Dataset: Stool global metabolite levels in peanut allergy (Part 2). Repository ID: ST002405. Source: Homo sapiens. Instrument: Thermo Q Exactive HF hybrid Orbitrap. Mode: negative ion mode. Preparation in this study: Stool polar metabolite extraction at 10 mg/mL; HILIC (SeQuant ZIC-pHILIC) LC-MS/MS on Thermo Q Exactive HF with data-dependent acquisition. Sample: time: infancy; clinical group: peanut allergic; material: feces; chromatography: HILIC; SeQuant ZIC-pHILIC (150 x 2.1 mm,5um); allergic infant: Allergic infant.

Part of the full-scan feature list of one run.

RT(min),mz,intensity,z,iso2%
4.04,108.0443,4.8e4,-,-
4.07,167.9745,1.9e5,-,-
4.07,483.3329,1.4e5,-,-
4.09,131.0429,2.2e5,-,-
4.09,131.0970,2.0e5,-,-
4.09,135.0721,1.4e5,-,-
4.09,198.0224,1.2e5,-,-
4.09,194.0819,1.0e5,-,-
4.09,199.0608,7.7e4,-,-
4.09,114.9354,7.2e4,-,-
4.09,269.0669,6.5e4,-,-
4.09,189.0763,5.6e4,-,-
4.09,103.9978,5.4e4,-,-
4.12,225.0401,1.9e5,-,-
4.12,108.0447,1.4e5,-,-
4.12,211.0833,1.4e5,-,-
4.12,407.4279,6.7e4,-,-
4.12,159.0654,6.2e4,-,-
4.12,188.9857,5.9e4,-,-
4.14,131.0439,1.6e5,-,-
4.14,138.0189,1.2e5,-,-
4.14,96.9688,9.1e4,-,-
4.14,154.0325,7.4e4,-,-
4.14,80.0107,6.3e4,-,-
4.17,121.0287,2.1e5,-,-
4.17,116.0708,1.7e5,-,-
4.17,131.0978,1.5e5,-,-
4.17,98.0238,1.1e5,-,-
4.17,151.0396,9.8e4,-,-
4.17,311.6657,6.8e4,-,-
4.17,331.1189,6.7e4,-,-
4.17,103.0662,6.7e4,-,-
4.17,76.9688,5.1e4,-,-
4.17,89.0084,5.1e4,-,-
4.19,236.0560,8.4e4,-,-
4.19,247.1186,6.3e4,-,-
4.19,165.0405,4.6e4,-,-
4.22,227.1035,1.4e5,-,-
4.22,195.0521,1.2e5,-,-
4.22,190.1009,9.1e4,-,-
